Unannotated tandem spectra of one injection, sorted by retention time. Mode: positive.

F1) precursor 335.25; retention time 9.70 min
207.091 17
223.064 4
233.199 10
247.298 13
259.128 7
262.318 4
263.179 5
273.203 6
275.135 25
277.052 74
279.296 4
291.055 100
299.055 11
303.242 96
305.098 7
307.250 4
317.319 41
318.259 7

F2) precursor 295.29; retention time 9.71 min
179.116 4
193.169 16
197.037 4
207.163 18
209.232 4
221.172 15
235.145 40
237.182 39
239.065 5
249.194 6
251.055 14
259.160 16
263.235 100
264.156 9
265.244 4
267.194 5
277.105 47
278.234 8

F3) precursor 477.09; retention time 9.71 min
349.329 16
362.400 10
363.378 9
389.090 9
401.302 15
403.135 12
415.185 16
416.346 8
417.290 16
431.746 9
432.960 40
441.202 21
444.282 18
445.295 100
447.414 7
458.350 34
459.388 81
468.459 7

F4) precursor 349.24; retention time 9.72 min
121.058 4
135.026 30
221.179 100
235.118 6
247.107 6
261.214 11
265.111 6
273.178 23
275.218 8
277.310 5
287.139 11
289.303 21
291.164 20
293.292 4
305.185 26
313.106 22
317.302 59
331.226 63

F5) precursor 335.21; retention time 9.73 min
207.235 21
219.150 6
233.130 9
235.156 6
247.053 11
249.281 4
259.183 4
261.299 15
273.255 7
275.137 19
277.074 51
279.148 4
290.997 83
297.175 5
299.084 17
303.223 100
305.290 11
317.334 36

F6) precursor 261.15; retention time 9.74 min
80.970 9
169.083 4
184.885 8
189.135 10
200.951 13
202.010 5
203.077 34
214.929 4
217.125 34
223.163 11
225.119 23
227.137 4
229.101 100
233.179 90
243.116 94
245.214 4
246.118 5
246.952 7

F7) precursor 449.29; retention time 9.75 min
234.973 100
236.974 76
321.301 37
361.230 16
363.291 6
373.231 10
375.283 18
387.314 22
389.228 23
390.437 8
391.350 7
405.267 38
411.312 12
413.260 19
417.254 99
418.201 8
431.300 57
432.364 7

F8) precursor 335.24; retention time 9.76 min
207.145 19
235.167 5
237.218 4
247.204 5
253.233 4
259.146 10
261.102 11
263.218 6
275.243 13
277.083 42
290.946 100
293.103 4
299.305 22
303.269 93
304.367 4
305.168 5
317.267 40
318.270 8

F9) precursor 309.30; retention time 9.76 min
179.067 3
191.022 2
205.256 2
207.176 3
221.213 4
233.123 5
234.982 5
245.241 8
249.091 9
251.228 10
263.287 4
265.182 15
273.096 11
277.209 100
278.088 5
279.147 7
291.234 21
292.290 4

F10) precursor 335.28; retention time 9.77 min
207.125 31
235.018 6
259.066 6
261.326 11
263.214 12
273.330 9
275.180 22
276.921 63
279.246 5
285.249 6
291.017 96
292.255 5
299.094 16
303.172 100
304.109 6
305.244 13
307.195 6
317.209 39

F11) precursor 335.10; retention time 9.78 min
207.112 22
233.132 6
235.214 7
247.144 6
250.154 4
259.162 6
262.979 6
275.268 11
277.019 55
289.243 9
290.964 100
292.212 6
293.188 5
299.113 8
303.154 79
305.296 10
307.334 4
317.226 37

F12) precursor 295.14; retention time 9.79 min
178.978 5
191.044 4
193.178 4
197.016 3
203.240 5
207.127 9
209.192 5
219.148 7
221.090 14
233.166 9
235.225 31
237.096 38
251.051 15
259.209 9
263.130 100
265.094 4
277.250 47
278.246 5

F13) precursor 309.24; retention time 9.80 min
181.193 2
191.081 2
221.096 3
223.006 2
233.156 3
235.157 6
237.275 3
245.162 4
247.123 2
249.205 13
251.101 8
263.320 2
265.228 16
266.236 2
273.091 8
277.250 100
278.124 2
291.261 19

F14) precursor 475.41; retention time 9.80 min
249.115 8
347.274 29
362.347 26
363.289 10
387.359 7
399.102 10
401.245 6
415.257 12
417.132 7
431.106 41
432.226 15
437.395 7
439.276 9
443.279 64
444.268 12
457.270 100
458.358 23
475.406 40

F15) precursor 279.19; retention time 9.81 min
149.138 5
167.071 28
178.903 4
191.151 29
202.964 12
205.097 8
219.254 25
221.076 29
223.253 19
233.133 9
235.144 56
241.231 10
243.097 21
247.197 100
249.018 13
251.286 13
261.230 68
262.305 3

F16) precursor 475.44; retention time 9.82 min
347.310 27
362.317 21
387.469 8
399.317 12
413.361 17
415.316 8
416.348 20
417.088 12
425.319 9
429.353 8
431.268 37
439.183 11
442.780 9
443.382 63
444.306 18
457.322 100
458.366 20
467.064 7

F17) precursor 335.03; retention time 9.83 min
207.234 18
217.087 5
223.095 4
233.179 7
234.996 5
247.291 9
259.208 6
263.131 5
273.125 8
275.151 21
276.971 51
279.175 5
290.925 78
297.223 5
299.232 16
303.162 100
305.134 6
317.277 29

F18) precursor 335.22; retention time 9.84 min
184.895 3
207.173 20
223.231 3
233.245 4
236.965 2
247.277 7
261.212 3
273.167 4
275.034 13
276.980 44
291.007 100
292.210 9
297.274 6
299.177 8
303.188 81
305.346 4
307.301 6
317.295 30

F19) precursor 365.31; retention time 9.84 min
126.103 10
185.125 79
203.103 92
237.217 28
262.297 33
263.215 10
291.237 16
303.238 14
305.153 62
306.208 10
307.343 52
321.343 25
329.077 16
333.289 100
334.242 16
335.300 11
347.271 70
348.292 15

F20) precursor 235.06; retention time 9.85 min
80.942 48
111.983 6
119.148 8
121.128 14
138.153 6
141.095 8
150.117 12
173.179 7
175.014 13
191.128 79
192.242 12
197.007 14
203.125 100
205.205 20
207.169 20
210.135 17
217.233 52
219.893 11

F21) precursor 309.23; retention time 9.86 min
179.127 2
193.048 2
207.168 4
221.228 4
233.222 4
235.198 9
237.278 3
245.113 7
247.184 4
249.092 14
251.299 11
253.163 2
265.230 22
273.181 4
277.188 100
279.133 4
281.232 3
291.178 19

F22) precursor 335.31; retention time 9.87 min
207.200 20
219.036 6
247.217 7
259.237 3
260.290 5
261.247 14
263.244 6
272.977 3
275.239 12
276.871 56
279.046 5
290.959 100
297.277 6
299.206 15
303.235 92
304.229 7
305.144 4
317.231 32

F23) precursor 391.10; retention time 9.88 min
263.225 22
303.173 11
311.114 10
315.026 7
317.235 8
329.330 9
330.315 11
331.251 22
333.221 24
346.336 24
347.147 65
354.199 6
355.373 15
358.273 48
359.218 100
361.319 12
372.324 33
373.286 74

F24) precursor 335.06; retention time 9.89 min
207.188 19
247.084 12
249.224 5
259.177 4
261.104 8
263.314 5
273.211 6
274.240 6
275.158 14
277.008 42
291.083 57
297.309 4
299.072 13
302.338 14
303.285 100
305.142 5
316.270 7
317.261 43

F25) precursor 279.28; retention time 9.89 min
150.968 9
167.144 7
191.100 10
193.088 7
203.112 6
205.177 9
207.156 4
209.140 6
219.157 38
221.148 24
223.234 9
233.222 9
235.054 41
241.072 4
243.183 9
247.185 100
251.283 9
261.233 55

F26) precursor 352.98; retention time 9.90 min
194.226 6
225.139 8
235.120 6
251.276 7
279.294 11
281.235 7
289.175 7
293.312 35
295.203 9
301.999 10
308.301 14
309.273 21
315.210 7
317.234 18
320.191 41
321.237 100
334.278 29
335.202 54

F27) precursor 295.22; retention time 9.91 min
167.193 8
179.009 7
193.182 5
195.189 7
207.235 28
219.145 9
221.104 18
223.078 11
233.289 6
235.152 42
237.174 68
249.120 6
251.037 18
259.094 30
263.199 100
265.187 12
277.143 54
278.134 4

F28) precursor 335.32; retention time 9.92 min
195.154 4
205.228 5
207.088 19
235.174 9
237.100 5
249.293 4
261.234 11
273.170 5
275.208 17
276.946 66
291.152 98
299.145 20
303.265 100
304.243 10
305.174 8
307.159 6
317.164 55
318.104 7

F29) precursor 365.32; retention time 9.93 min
184.972 66
203.132 100
237.160 31
251.072 9
262.164 24
263.279 7
277.202 14
291.233 16
303.165 14
305.189 56
307.297 53
321.281 26
329.219 10
333.285 76
334.167 10
335.304 6
347.204 61
348.237 6

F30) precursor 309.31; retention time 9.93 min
125.074 2
197.045 2
209.062 2
220.985 6
235.221 4
237.096 4
245.227 8
247.139 2
249.171 12
251.205 6
252.183 2
265.143 17
273.083 4
277.224 100
278.222 2
279.279 2
281.173 3
291.200 13

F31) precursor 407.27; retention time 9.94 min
265.285 4
279.225 10
290.940 4
303.350 7
319.342 11
331.228 4
333.232 12
345.352 9
347.276 12
349.159 13
361.258 3
363.335 25
371.299 14
375.299 100
376.322 5
377.264 4
389.224 46
390.376 6

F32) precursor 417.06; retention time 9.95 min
286.990 12
289.288 20
303.300 13
304.174 15
323.213 9
329.068 12
337.331 14
343.176 15
355.211 18
357.290 19
372.087 26
373.158 81
379.288 10
381.367 17
384.314 32
385.229 100
398.271 25
399.256 100

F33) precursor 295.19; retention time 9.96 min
165.055 3
167.206 8
193.115 6
203.023 3
205.042 4
207.077 21
209.180 4
221.217 23
233.214 6
235.163 42
237.036 40
249.227 7
251.054 16
257.270 4
259.281 12
263.103 100
265.176 4
277.233 42

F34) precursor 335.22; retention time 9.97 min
207.143 19
221.269 5
231.161 4
247.225 13
259.281 5
261.218 9
263.071 6
275.223 12
277.083 62
279.139 7
285.134 5
291.009 89
297.233 6
299.086 10
303.265 100
307.255 10
317.164 34
318.374 5

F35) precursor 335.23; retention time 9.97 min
207.132 11
219.161 4
221.108 3
247.279 7
259.180 7
263.238 4
273.184 4
275.233 20
277.002 62
279.069 4
289.273 3
291.023 100
292.161 6
299.026 14
303.220 85
305.312 5
307.128 4
317.189 26

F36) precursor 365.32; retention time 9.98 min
185.119 56
203.069 100
237.061 17
262.238 40
265.059 8
277.191 9
291.263 15
293.169 7
303.166 9
305.212 21
307.346 32
321.231 18
322.161 7
329.254 12
333.218 93
337.255 7
347.272 57
348.369 7

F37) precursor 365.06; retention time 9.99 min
126.077 15
185.055 69
203.136 93
237.160 25
249.084 8
262.280 58
265.303 9
277.234 10
291.205 17
303.338 15
305.128 61
321.186 26
329.237 16
332.356 27
333.193 100
337.308 9
346.148 26
347.258 90

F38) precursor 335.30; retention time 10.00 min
207.191 27
217.129 4
233.291 7
247.277 7
259.140 4
261.293 7
262.906 11
271.228 5
275.190 13
276.341 8
277.076 64
289.180 9
290.994 99
297.153 6
299.230 13
303.151 100
305.291 10
317.325 42

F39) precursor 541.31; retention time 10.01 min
329.193 14
379.289 16
413.267 40
435.492 14
453.422 18
465.123 24
467.281 20
479.187 17
481.283 19
482.865 18
497.371 46
505.414 23
508.677 21
509.314 92
513.192 20
522.607 16
523.377 100
524.247 14

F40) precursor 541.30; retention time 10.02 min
353.371 20
381.323 20
413.328 47
453.418 23
464.727 28
465.375 28
477.313 21
479.236 21
481.370 43
495.301 28
497.398 55
503.344 21
505.304 48
509.364 100
510.300 23
523.178 63
524.284 24
532.252 21

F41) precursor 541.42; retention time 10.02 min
413.379 17
427.476 11
435.393 10
451.260 16
465.297 34
466.383 12
467.271 13
479.389 14
481.483 10
487.137 11
497.293 54
503.469 10
505.343 26
509.251 100
510.158 19
523.336 72
524.424 29
525.512 14

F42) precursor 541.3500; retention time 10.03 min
329.311 10
395.433 10
409.289 9
413.300 20
423.422 9
465.341 23
467.416 10
479.249 15
481.382 24
482.402 11
497.211 51
498.459 12
505.257 24
508.429 10
509.358 100
510.945 14
523.258 67
524.522 13

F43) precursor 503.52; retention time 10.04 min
281.072 13
375.226 32
413.406 18
415.272 21
427.016 23
429.357 30
441.314 19
443.363 25
444.418 21
458.776 12
459.456 61
460.409 16
467.336 25
471.223 100
472.243 55
473.232 10
485.365 98
486.429 34

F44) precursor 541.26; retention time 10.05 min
413.440 16
429.243 12
465.240 24
467.439 13
477.369 11
480.338 12
481.357 27
483.283 12
495.887 11
497.185 57
505.262 32
508.260 23
509.277 100
510.358 15
522.245 16
523.334 66
524.815 26
532.343 13

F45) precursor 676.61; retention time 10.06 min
462.276 15
463.296 13
503.462 13
548.408 15
549.386 34
600.052 19
603.222 18
615.400 14
617.345 15
630.419 16
632.150 21
632.968 15
633.672 16
638.343 19
644.409 100
645.474 43
658.408 71
659.445 55

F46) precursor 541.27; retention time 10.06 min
349.121 11
379.227 11
413.399 25
453.189 13
465.267 29
479.441 23
481.363 22
483.330 12
497.307 43
503.288 12
504.818 13
505.471 15
508.316 46
509.279 100
510.299 12
522.445 19
523.371 60
531.778 13

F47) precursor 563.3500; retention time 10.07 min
349.215 10
351.202 12
435.366 12
459.409 16
473.395 12
487.253 28
489.223 19
500.927 13
501.556 17
503.318 20
504.860 10
519.351 32
520.484 17
527.445 23
531.261 100
532.256 17
545.377 60
546.368 11

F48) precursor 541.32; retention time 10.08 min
413.353 23
465.414 25
467.347 11
479.332 12
481.375 24
483.349 9
495.331 10
497.267 49
498.484 8
505.401 27
508.406 24
509.382 100
510.315 26
511.356 9
523.183 48
524.121 13
524.923 17
531.873 16

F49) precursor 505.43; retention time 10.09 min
235.109 8
377.231 24
401.358 12
417.323 11
429.241 9
431.350 10
433.217 9
442.801 12
443.490 9
445.377 26
460.730 17
461.403 25
462.376 8
469.311 21
473.247 100
474.215 31
487.309 58
488.333 14

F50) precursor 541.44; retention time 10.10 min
329.114 14
413.375 21
465.125 25
467.263 9
479.269 15
481.278 35
482.199 9
483.224 24
496.526 9
497.339 54
503.111 11
505.285 18
509.220 100
510.285 31
511.297 11
523.281 67
524.377 9
525.297 10

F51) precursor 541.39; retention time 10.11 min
329.143 10
409.242 10
413.299 29
439.460 10
465.202 21
467.251 14
479.296 11
481.313 12
482.678 13
497.361 56
498.607 10
501.584 10
505.409 21
508.256 9
509.430 100
510.315 14
523.453 55
524.573 20

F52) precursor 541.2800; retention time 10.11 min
327.276 21
413.284 21
437.162 15
453.491 14
465.082 26
467.284 26
477.295 10
481.307 23
483.163 15
497.176 67
503.446 12
505.329 32
508.399 15
509.342 100
510.284 21
511.419 13
522.596 20
523.453 66

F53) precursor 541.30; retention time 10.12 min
329.275 8
413.358 19
429.365 9
465.168 19
467.317 15
479.232 30
481.288 30
483.352 10
491.318 8
497.220 30
505.242 56
509.382 100
510.305 11
511.383 10
522.738 9
523.377 49
524.503 8
528.470 11

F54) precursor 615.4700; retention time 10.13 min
403.307 21
487.356 44
527.446 13
539.103 32
553.332 18
554.719 11
556.461 17
571.163 69
572.567 12
577.516 15
579.372 17
583.292 100
584.249 37
596.674 14
597.434 48
598.354 31
599.673 11
606.084 13

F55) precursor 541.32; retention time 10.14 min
329.227 12
413.389 33
439.154 15
453.282 16
465.107 39
479.359 26
480.484 12
481.306 11
482.136 9
483.076 12
497.146 44
505.174 23
508.251 15
509.379 100
522.805 15
523.465 37
524.453 14
533.125 17

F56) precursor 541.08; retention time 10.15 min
413.393 19
453.316 19
456.408 15
467.408 19
477.281 19
478.296 14
479.329 21
481.400 16
483.333 14
496.321 24
497.314 46
504.304 20
505.385 23
508.355 54
509.409 89
522.516 61
523.390 100
524.567 28

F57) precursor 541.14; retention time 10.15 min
379.286 15
413.425 21
439.393 13
452.200 14
465.320 32
467.385 28
479.358 16
480.491 22
481.404 30
496.432 18
497.310 57
504.363 13
505.389 27
508.308 46
509.307 100
511.305 25
522.398 40
523.276 73

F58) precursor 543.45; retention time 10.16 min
353.228 9
415.336 16
440.315 9
467.035 37
469.322 19
481.185 14
483.399 23
484.672 27
498.144 8
499.238 51
500.307 14
505.298 16
507.385 20
511.251 100
512.338 22
525.239 53
526.174 16
534.057 8

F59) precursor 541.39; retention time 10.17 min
413.487 11
439.278 13
453.236 11
461.243 11
465.216 30
467.393 13
479.302 17
483.169 18
491.260 17
497.200 51
505.338 20
508.609 16
509.362 100
510.389 21
511.382 16
523.186 77
524.382 28
532.541 12

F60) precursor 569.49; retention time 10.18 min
357.243 14
467.212 15
481.482 17
489.569 15
492.721 12
493.375 15
495.335 17
505.562 13
507.366 13
510.507 17
525.052 82
526.057 21
531.353 17
533.218 31
537.277 100
538.295 29
551.310 82
560.601 20

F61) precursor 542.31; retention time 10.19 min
414.177 24
415.359 16
466.340 23
468.417 24
481.387 18
482.426 27
483.482 22
484.290 23
498.262 25
504.071 32
506.388 32
507.171 16
509.409 31
510.294 100
511.333 25
523.565 50
524.416 57
525.413 59

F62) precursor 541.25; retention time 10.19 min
327.313 12
339.257 8
413.342 28
426.359 8
465.134 34
479.345 32
481.316 25
483.508 12
497.371 47
503.003 14
505.347 32
508.515 23
509.388 100
510.259 10
512.766 14
522.343 12
523.345 99
524.464 16

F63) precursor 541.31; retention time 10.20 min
413.315 22
465.048 23
479.252 14
481.348 21
491.281 14
497.188 54
498.355 8
503.295 8
505.221 28
508.416 22
509.370 100
510.594 10
512.610 6
522.518 14
523.344 51
524.066 8
525.133 18
532.176 8

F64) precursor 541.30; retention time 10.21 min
329.217 11
395.401 9
403.089 11
411.344 8
412.986 19
435.052 9
439.103 8
465.148 16
467.377 15
481.356 12
497.170 50
503.205 10
505.358 40
508.611 19
509.411 100
523.294 61
524.365 20
525.030 13

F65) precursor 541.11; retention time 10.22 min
413.261 29
424.960 12
465.119 20
466.827 13
467.462 20
478.493 13
479.304 16
481.368 23
482.661 16
483.425 20
496.529 34
497.357 52
505.432 51
508.303 82
509.277 100
522.258 38
523.313 99
532.132 13

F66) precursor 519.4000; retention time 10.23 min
391.369 14
417.314 8
429.393 8
431.257 8
443.123 12
445.365 13
446.445 8
457.291 12
459.304 25
460.992 11
475.223 36
476.341 12
483.334 20
487.301 100
488.312 21
491.345 11
501.300 78
502.402 22

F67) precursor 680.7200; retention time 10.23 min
468.281 16
521.284 16
552.508 32
592.753 16
604.508 23
607.442 27
619.445 45
620.342 16
621.501 60
622.859 36
636.226 32
637.515 31
645.528 28
648.366 100
649.471 89
650.642 32
662.298 50
663.409 96

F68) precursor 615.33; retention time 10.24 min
401.096 13
423.222 9
487.229 14
520.464 12
527.491 9
539.141 25
541.364 10
553.441 16
555.135 18
571.406 27
577.343 32
579.266 10
582.837 9
583.440 100
584.289 20
585.482 18
597.457 51
599.792 19

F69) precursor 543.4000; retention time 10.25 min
331.229 11
415.051 34
435.349 9
467.095 41
481.104 19
483.352 19
484.291 11
485.253 21
497.381 9
499.288 57
500.262 10
507.485 16
511.168 100
512.227 11
513.260 14
525.259 61
526.412 30
534.161 16

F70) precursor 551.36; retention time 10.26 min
423.253 11
431.211 10
445.347 10
465.269 12
475.215 24
477.304 26
489.280 11
491.229 18
492.540 17
493.180 33
506.520 14
507.359 52
508.383 11
515.370 24
519.344 100
520.325 16
533.327 77
534.451 10

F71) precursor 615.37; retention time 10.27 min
401.142 17
413.372 10
487.226 23
525.341 19
538.895 17
543.631 12
550.968 13
553.354 11
555.586 15
556.792 19
557.448 11
570.757 27
571.418 42
579.374 26
583.340 100
584.206 18
597.365 81
598.697 19

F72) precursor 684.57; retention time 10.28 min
294.363 24
341.172 49
355.277 38
429.231 100
472.444 18
556.287 22
595.436 20
611.831 22
624.343 25
626.104 19
640.070 46
652.267 64
653.358 69
654.928 25
665.774 20
666.432 62
667.299 35
673.917 20

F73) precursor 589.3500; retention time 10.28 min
377.068 18
427.329 12
461.418 23
475.473 17
476.412 15
501.217 14
513.130 14
527.293 17
529.357 18
530.787 36
544.748 28
545.410 33
553.342 13
557.253 100
558.376 19
570.659 30
571.452 69
572.458 18

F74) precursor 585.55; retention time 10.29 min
373.429 22
449.260 12
509.065 40
512.218 14
513.349 11
523.297 18
525.371 27
526.632 14
540.718 19
541.349 27
549.332 17
550.392 13
553.362 100
554.381 35
555.544 11
556.351 13
567.391 71
568.368 23

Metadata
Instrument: LTQ XL
Study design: Solid-phase extracts of marine dissolved organic matter from seawater collected at a pier were analysed by mass spectrometry. The runs are test injections of the extracts plus a methanol blank, with no experimental comparison.
Run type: blank
Method: LTQ XL
Title: SIO Pierwater Marine DOM extract by PPL Resin
